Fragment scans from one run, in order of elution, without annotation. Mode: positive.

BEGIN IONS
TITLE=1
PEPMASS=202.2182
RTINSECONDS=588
142.1578 100
100.1053 45
143.1567 8
132.9568 6
184.1908 5
END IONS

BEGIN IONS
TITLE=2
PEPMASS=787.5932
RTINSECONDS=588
787.5966 100
649.5017 6
184.0734 5
126.0070 4
524.8293 4
525.7330 4
649.6825 3
337.2724 3
120.9579 3
265.2575 3
98.1058 3
354.1646 3
508.2867 3
562.2639 3
620.4142 3
557.9166 2
419.3112 2
772.2996 2
END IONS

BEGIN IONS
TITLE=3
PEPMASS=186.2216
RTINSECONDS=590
130.1511 100
131.1638 28
186.2206 25
111.4390 6
END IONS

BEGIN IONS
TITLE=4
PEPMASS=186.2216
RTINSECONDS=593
130.1652 100
131.1634 69
186.2221 44
128.5699 10
130.5737 6
73.5316 6
END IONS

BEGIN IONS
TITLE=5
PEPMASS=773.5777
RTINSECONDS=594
773.5818 100
385.2835 10
184.0813 9
131.0862 8
104.1040 6
759.5657 5
282.1894 5
633.5145 5
485.9761 5
628.5054 5
98.9725 5
105.1055 5
632.5454 4
629.5217 4
755.5536 4
757.5545 4
463.1946 4
604.5189 4
END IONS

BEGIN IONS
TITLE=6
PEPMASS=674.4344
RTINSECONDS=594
674.4415 100
124.9992 16
184.0750 10
104.0975 6
672.4152 6
126.0000 4
109.0923 4
411.3330 4
412.2174 3
613.3102 3
479.3405 3
336.1406 3
126.0882 3
397.2959 3
98.9808 3
496.3298 3
661.5698 2
302.3785 2
END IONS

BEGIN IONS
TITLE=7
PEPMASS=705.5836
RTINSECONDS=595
705.5771 100
703.5494 56
124.9947 28
184.0703 25
104.1031 20
702.4711 19
689.4717 14
98.9749 11
421.2530 10
648.3489 7
673.5957 6
701.2036 6
674.3201 6
643.3720 6
367.2711 6
563.5248 5
578.8228 5
587.3447 5
END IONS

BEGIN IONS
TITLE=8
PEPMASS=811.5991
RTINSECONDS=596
811.5979 100
124.9970 9
184.0786 5
780.5204 4
349.2618 4
796.5418 4
572.5031 3
105.1177 3
86.1146 3
527.3574 3
98.9762 3
109.1067 3
341.3134 2
458.3777 2
766.7457 2
508.4055 2
794.6860 2
809.0771 2
END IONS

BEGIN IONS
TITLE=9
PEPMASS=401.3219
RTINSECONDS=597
295.2220 100
277.2227 67
365.2869 28
113.0906 23
296.2270 16
105.0692 14
304.0481 13
278.2061 12
95.0415 12
347.3246 12
321.1840 11
119.0910 11
399.2227 10
300.1636 9
297.2224 9
343.2397 9
98.9808 9
107.0894 9
END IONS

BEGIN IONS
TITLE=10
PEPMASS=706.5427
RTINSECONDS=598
706.5354 100
124.9978 24
704.5074 21
184.0708 10
703.5363 7
689.4724 5
323.2390 5
702.5842 5
690.4575 4
703.8121 4
656.3677 4
124.1205 4
307.2915 4
578.3554 3
702.8825 3
561.4918 3
297.1354 3
650.5001 3
END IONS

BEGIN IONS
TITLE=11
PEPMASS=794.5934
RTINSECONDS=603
794.5953 100
654.5490 10
653.5465 8
737.4450 8
125.0001 6
758.5413 4
184.0899 4
759.5534 4
780.5545 3
740.4467 3
655.5681 3
120.0812 3
185.0642 3
104.1180 2
410.9463 2
575.5047 2
760.4893 2
653.9406 2
END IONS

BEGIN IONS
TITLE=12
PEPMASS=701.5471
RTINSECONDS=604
701.5547 100
184.0715 26
124.9963 17
104.1128 10
682.4355 8
559.4324 7
117.0737 5
684.5767 4
281.2468 4
561.4189 4
175.0291 4
269.2069 4
560.4409 3
299.2715 3
632.4175 3
683.5637 3
337.3029 3
502.4901 3
END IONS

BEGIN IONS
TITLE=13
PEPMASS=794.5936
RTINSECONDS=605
794.5952 100
654.5413 9
737.4542 9
184.0741 6
653.5464 6
124.9961 5
780.5630 4
95.0782 3
655.5716 3
698.5197 3
117.0663 3
98.9838 3
778.5077 3
738.4544 3
373.2365 3
671.7609 3
482.3320 3
643.4152 3
END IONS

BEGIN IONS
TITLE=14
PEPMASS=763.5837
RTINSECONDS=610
761.5840 100
760.5805 81
184.0761 13
124.9971 12
763.5869 6
END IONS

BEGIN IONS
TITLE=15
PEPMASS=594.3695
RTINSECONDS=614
594.3655 100
592.4763 21
125.9985 9
125.0012 9
105.1077 7
184.0611 6
324.1157 5
535.2645 4
574.4239 3
591.3272 2
590.9881 2
415.2539 2
102.0774 2
338.1420 2
591.6973 1
591.5032 1
END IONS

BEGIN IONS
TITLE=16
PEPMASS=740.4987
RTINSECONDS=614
599.4940 100
600.4988 77
740.5031 70
603.5297 62
601.5007 45
184.0719 40
602.4896 11
282.2727 10
313.2664 10
306.2634 9
109.1029 8
738.5274 8
598.4816 8
604.5384 7
385.3452 6
678.3489 6
696.4796 6
124.9939 6
END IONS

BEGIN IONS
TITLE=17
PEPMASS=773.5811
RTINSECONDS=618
773.5811 100
184.0774 11
125.0002 10
104.1022 9
540.4034 5
307.0031 5
770.7200 5
753.5965 5
635.5465 4
385.7242 4
353.2087 4
713.4744 3
238.9415 3
385.2665 3
633.4954 3
392.3000 3
405.9296 3
618.5508 3
END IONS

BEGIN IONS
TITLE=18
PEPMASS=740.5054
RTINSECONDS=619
599.5043 100
600.5041 38
740.5031 37
603.5369 31
601.5098 22
738.5073 9
602.5061 7
737.5596 6
125.0001 6
641.2264 5
308.3190 5
361.2531 5
690.4655 4
109.0941 4
677.4417 4
END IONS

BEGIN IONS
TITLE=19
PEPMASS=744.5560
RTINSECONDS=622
744.5549 100
603.5333 44
604.5395 22
742.5247 16
601.5024 13
605.5449 10
124.9968 10
184.0662 9
600.4921 9
602.5097 5
606.5474 4
741.4910 4
95.0833 3
93.0630 2
547.3329 2
123.1142 2
603.7521 2
92.0504 2
END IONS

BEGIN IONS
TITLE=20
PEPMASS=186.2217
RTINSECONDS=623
130.1580 100
186.2250 73
128.1391 21
END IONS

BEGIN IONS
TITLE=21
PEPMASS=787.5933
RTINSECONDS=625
787.5950 100
98.9800 4
649.5221 4
785.9945 4
385.2659 3
104.1121 3
109.0952 3
772.5480 3
547.3357 3
785.5591 3
124.9983 2
417.5020 2
529.3987 2
713.4189 2
184.0808 2
650.5096 2
757.6044 2
105.0798 2
END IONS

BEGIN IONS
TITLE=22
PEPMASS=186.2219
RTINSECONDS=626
130.1559 100
186.2212 37
128.1398 13
END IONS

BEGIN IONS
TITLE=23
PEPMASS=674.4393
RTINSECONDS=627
674.4363 100
124.9964 29
672.4203 10
104.1022 7
563.6282 2
313.2645 2
184.0793 2
537.4225 2
465.2893 2
551.3157 2
490.3647 2
654.4125 2
659.4071 2
459.2992 2
535.4265 2
657.4205 2
635.1852 1
465.7221 1
END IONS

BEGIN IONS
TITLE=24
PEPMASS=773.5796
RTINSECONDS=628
773.5834 100
385.2643 19
124.9985 18
635.5314 12
104.0907 10
718.5313 9
711.4113 8
759.4388 7
265.2011 7
632.5831 7
717.4563 7
98.0574 6
98.9782 6
392.3004 6
450.9438 6
655.3719 6
766.6190 5
767.6083 5
END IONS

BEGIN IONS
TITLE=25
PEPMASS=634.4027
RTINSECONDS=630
634.4072 100
124.9992 20
491.3625 7
369.0947 4
492.3570 4
104.0980 3
184.0823 3
617.4290 3
493.3730 3
462.3435 3
632.3990 3
495.3945 3
616.4126 3
115.0085 2
180.1336 2
186.0740 2
614.3121 2
465.2340 2
END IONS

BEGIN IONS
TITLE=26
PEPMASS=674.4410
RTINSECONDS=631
674.4384 100
124.9964 10
672.4390 10
104.1026 9
184.0788 8
655.5175 4
299.7180 4
533.4263 4
105.0881 3
459.2800 3
485.3473 3
615.2969 3
379.2941 2
534.4408 2
95.0761 2
339.2843 2
379.6629 2
320.1973 2
END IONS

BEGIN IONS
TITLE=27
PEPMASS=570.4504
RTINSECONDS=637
371.2249 100
372.2350 15
570.4503 13
553.4316 8
104.1021 6
327.2013 5
353.2124 5
549.7688 5
286.0952 4
311.3148 4
END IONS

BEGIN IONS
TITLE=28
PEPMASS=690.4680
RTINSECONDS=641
690.4661 100
124.9944 9
184.0728 4
673.4432 4
98.9753 3
688.4770 3
503.2864 2
86.0917 1
551.4843 1
653.4435 1
657.3755 1
640.3978 1
95.0422 1
383.0983 1
95.0900 1
595.3056 1
671.5780 1
124.9017 1
END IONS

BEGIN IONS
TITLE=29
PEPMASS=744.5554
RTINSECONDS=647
603.5300 100
742.5086 88
601.5110 65
604.5366 64
600.4957 47
605.5424 44
125.0018 32
602.5274 28
606.5460 19
184.0739 18
313.2723 11
98.9812 9
109.1022 9
599.4833 9
105.0635 8
339.2821 7
282.2755 7
104.0953 6
END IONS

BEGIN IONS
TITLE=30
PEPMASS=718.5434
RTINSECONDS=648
577.5185 100
575.5023 78
578.5123 50
576.5011 37
716.4869 32
715.4637 15
701.4586 7
579.5348 6
308.2835 6
98.9779 4
END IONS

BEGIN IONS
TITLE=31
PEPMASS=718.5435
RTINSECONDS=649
577.5149 100
575.4958 57
578.5152 37
576.5091 21
716.5000 15
715.4741 9
184.0735 8
124.9990 7
END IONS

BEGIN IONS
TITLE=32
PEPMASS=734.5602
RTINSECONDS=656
734.5646 100
732.5665 25
184.0781 10
125.0026 9
731.5971 8
732.7924 2
597.4895 1
END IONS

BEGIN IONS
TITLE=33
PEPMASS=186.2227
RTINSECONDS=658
130.1573 100
186.2222 30
128.1385 27
131.8796 4
END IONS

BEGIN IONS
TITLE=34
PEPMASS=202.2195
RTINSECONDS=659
142.1609 100
100.1087 95
143.1646 17
128.1396 11
101.0985 11
146.1589 10
112.1100 7
132.0666 6
129.9790 6
99.9764 4
END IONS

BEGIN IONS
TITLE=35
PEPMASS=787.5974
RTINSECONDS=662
787.5960 100
124.9968 6
184.0788 6
772.5424 3
86.1047 2
734.6102 2
104.1024 2
755.5062 2
756.5330 2
668.5813 2
721.4647 2
146.9752 2
647.5331 2
730.5011 2
761.5643 2
313.3098 1
127.0144 1
601.6358 1
END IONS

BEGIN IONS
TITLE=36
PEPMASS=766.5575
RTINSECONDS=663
627.5329 100
625.5104 72
623.5046 53
628.5402 47
624.5039 32
124.9968 25
626.5175 17
763.5916 16
764.5317 16
184.0776 12
758.5651 12
629.5278 10
341.3128 9
109.0993 8
105.0736 7
760.5775 6
283.2580 6
310.3056 5
END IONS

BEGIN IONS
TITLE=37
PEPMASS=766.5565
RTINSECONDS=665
766.5618 100
627.5283 82
625.5138 46
623.5004 42
624.5048 39
628.5261 30
626.5099 26
763.5820 17
764.5336 13
341.2972 13
184.0720 10
124.9962 10
629.5415 7
627.7375 5
758.5669 5
125.9983 5
760.5740 5
385.2686 4
END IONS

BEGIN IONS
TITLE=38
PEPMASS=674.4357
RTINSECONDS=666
674.4415 100
124.9981 22
184.0712 11
672.4344 9
104.0998 7
459.2876 7
614.3629 4
533.4041 4
659.4316 4
661.4327 4
657.4394 4
667.4781 4
335.3273 3
620.4160 3
333.1595 3
412.2435 3
613.3322 3
422.2196 3
END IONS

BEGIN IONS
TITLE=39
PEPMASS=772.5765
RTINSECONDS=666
772.5678 100
756.5485 21
385.2737 17
184.1158 13
630.5443 13
98.9812 8
297.0719 8
105.0815 7
757.8278 7
101.1248 7
758.5327 7
124.9985 6
757.6028 6
261.2154 6
577.4841 5
631.6825 5
629.5367 5
761.5819 5
END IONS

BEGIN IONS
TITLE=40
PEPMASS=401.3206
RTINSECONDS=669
295.2235 100
277.2210 93
365.2917 75
93.0624 38
296.2204 38
142.1608 26
347.3032 26
385.3463 25
111.0043 23
129.0166 23
123.1133 22
139.0142 22
319.2072 20
383.3297 20
115.0564 20
117.0736 20
351.1097 19
100.1187 18
END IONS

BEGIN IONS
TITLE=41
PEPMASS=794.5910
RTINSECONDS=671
794.5996 100
653.5479 17
655.5455 11
654.5244 11
184.0705 10
780.5451 9
98.9778 7
104.1009 6
781.5463 5
757.5715 5
761.5903 5
147.0383 4
759.6164 4
779.5336 4
421.2492 4
783.5707 4
739.4800 4
502.3152 3
END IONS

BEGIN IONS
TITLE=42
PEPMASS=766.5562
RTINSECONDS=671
623.4979 100
766.5670 99
625.5137 61
627.5261 61
624.5056 57
626.5178 32
628.5361 23
763.5839 17
184.0763 16
764.5269 14
125.0027 10
313.2694 8
107.0839 5
341.3102 5
104.1050 5
629.5413 5
758.5997 4
END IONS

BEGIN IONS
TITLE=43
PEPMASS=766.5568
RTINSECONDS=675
623.4979 100
766.5638 81
624.5023 51
625.5135 49
627.5311 33
626.5123 19
628.5344 15
764.5275 11
763.5848 11
105.0657 9
758.5543 9
124.9988 6
95.0798 6
184.0740 6
98.9767 4
282.2829 4
385.2708 4
END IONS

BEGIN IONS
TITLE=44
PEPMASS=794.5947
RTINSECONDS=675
794.5927 100
124.9957 27
653.5393 26
780.5466 20
409.3372 17
184.0794 13
654.5404 11
737.4297 8
410.3366 7
655.5667 6
94.0731 5
792.0057 5
322.2751 5
581.2758 5
146.9777 5
730.0458 5
584.3896 4
713.7665 4
END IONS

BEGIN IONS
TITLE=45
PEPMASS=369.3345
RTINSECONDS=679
109.0968 100
101.0629 93
119.0823 84
105.0687 83
107.0927 76
95.0718 74
125.1452 49
335.3527 43
283.2563 39
282.2418 36
367.1427 36
287.2652 33
147.1077 31
93.0619 30
273.2498 23
106.0666 19
201.1437 16
328.2142 15
END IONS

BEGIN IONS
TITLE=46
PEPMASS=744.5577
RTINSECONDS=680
603.5303 100
744.5595 64
742.5094 55
601.5053 32
604.5337 27
605.5399 20
602.5282 17
184.0733 9
109.0942 8
385.2683 7
125.0038 5
END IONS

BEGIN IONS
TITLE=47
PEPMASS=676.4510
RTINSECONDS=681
676.4540 100
674.4426 35
124.9955 19
661.4234 11
659.4202 7
184.0765 6
104.1045 5
662.4443 5
98.9741 4
671.6666 3
117.1113 3
311.3148 3
456.3220 3
279.2214 2
291.1977 2
328.2986 2
439.1800 2
434.7884 2
END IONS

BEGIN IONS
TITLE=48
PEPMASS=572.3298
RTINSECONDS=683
572.3375 100
124.9969 54
371.2205 42
104.0997 18
184.0704 16
98.9803 13
553.4344 11
433.3079 10
570.4653 10
372.2295 10
320.9916 10
133.0743 9
309.1823 9
317.9334 9
327.1903 9
535.4385 7
385.3616 7
555.5895 6
END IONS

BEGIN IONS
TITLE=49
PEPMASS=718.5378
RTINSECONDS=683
577.5139 100
578.5150 65
716.4911 31
575.5056 13
579.5231 12
576.4999 8
702.4609 8
701.4711 7
96.0853 4
184.0720 4
715.4838 4
END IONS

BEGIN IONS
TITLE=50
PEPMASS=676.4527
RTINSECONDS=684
676.4572 100
674.4346 59
124.9987 35
661.4310 26
184.0692 11
98.9807 8
104.0991 6
355.2920 5
660.4203 4
658.4750 4
659.4011 4
415.2496 4
91.0549 3
105.1065 3
306.2833 3
618.4219 3
673.4670 3
308.2946 3
END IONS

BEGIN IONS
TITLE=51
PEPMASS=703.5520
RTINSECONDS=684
124.9961 100
701.5456 91
689.4580 82
700.4565 49
184.0700 46
503.3007 45
104.1027 38
690.4816 35
687.4390 32
685.4335 32
685.5606 26
98.9844 25
686.4518 20
401.2768 19
698.4754 14
496.4845 14
271.2804 13
578.3649 13
END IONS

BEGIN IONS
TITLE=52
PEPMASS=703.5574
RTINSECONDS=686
703.5535 100
701.5588 56
124.9990 40
104.1016 38
689.4673 31
184.0716 26
503.3031 24
687.4555 10
690.4508 10
685.5533 9
644.9332 8
700.4689 8
371.0917 8
592.3484 8
415.2444 7
504.3277 6
457.2162 6
372.1020 5
END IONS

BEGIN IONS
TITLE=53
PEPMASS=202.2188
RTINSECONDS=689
142.1566 100
100.1080 61
143.1654 16
END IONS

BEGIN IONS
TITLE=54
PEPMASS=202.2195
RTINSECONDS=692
142.1588 100
100.1100 55
143.1578 15
101.1093 6
END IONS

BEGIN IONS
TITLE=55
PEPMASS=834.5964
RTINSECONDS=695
834.5875 100
124.9982 40
184.0776 35
98.9793 25
117.0036 18
666.3992 13
703.4825 13
323.0720 12
470.3543 12
762.6406 11
104.1138 11
730.5345 10
785.4717 10
832.1465 9
268.9839 9
478.3042 9
820.4820 9
340.3654 8
END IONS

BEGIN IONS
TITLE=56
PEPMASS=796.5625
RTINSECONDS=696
796.5630 100
738.4760 20
737.4306 19
184.0779 14
782.6085 13
302.2048 12
689.9716 12
656.5657 11
655.5407 11
739.4788 11
677.2770 11
320.7561 10
270.7012 9
104.1022 9
510.3357 9
740.4236 8
124.9998 8
143.0074 8
END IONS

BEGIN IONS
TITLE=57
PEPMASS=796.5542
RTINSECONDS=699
125.0005 100
184.0641 90
737.4994 79
739.4593 64
738.4634 63
410.2978 58
99.0871 54
321.2878 52
655.5657 52
740.4799 52
348.7611 48
621.4526 48
654.5605 48
657.5637 46
784.7117 44
598.4692 40
761.7200 40
780.5405 40
END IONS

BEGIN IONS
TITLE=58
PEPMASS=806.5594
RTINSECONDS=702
806.5573 100
184.0738 87
124.9990 74
650.4424 46
524.3834 17
146.9779 16
651.4222 15
98.9772 12
766.9756 10
339.2843 8
624.4857 8
105.1197 8
520.3140 8
677.5013 8
691.4565 7
411.1834 7
703.9981 7
291.2239 7
END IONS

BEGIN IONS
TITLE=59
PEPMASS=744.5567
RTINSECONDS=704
603.5251 100
742.5082 57
744.5639 41
604.5258 40
605.5428 17
601.5241 8
125.0064 8
184.0788 7
95.0829 5
603.7407 5
306.2824 5
END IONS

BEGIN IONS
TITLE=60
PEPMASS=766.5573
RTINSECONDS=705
766.5659 100
625.5137 40
624.4988 38
623.5074 34
763.5795 25
627.5310 16
764.5707 16
626.5123 10
758.5566 9
628.5308 8
98.9773 7
764.7421 6
101.0640 5
184.0754 4
105.0595 4
437.2907 4
693.4137 4
624.6705 4
END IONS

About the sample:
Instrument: micrOTOF-Q II
Study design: Cells infected with SARS-CoV-2 are studied by metabolomics and lipidomics using HPLC-MS to find biomarkers of the inflammatory condition.
Run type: blank
Data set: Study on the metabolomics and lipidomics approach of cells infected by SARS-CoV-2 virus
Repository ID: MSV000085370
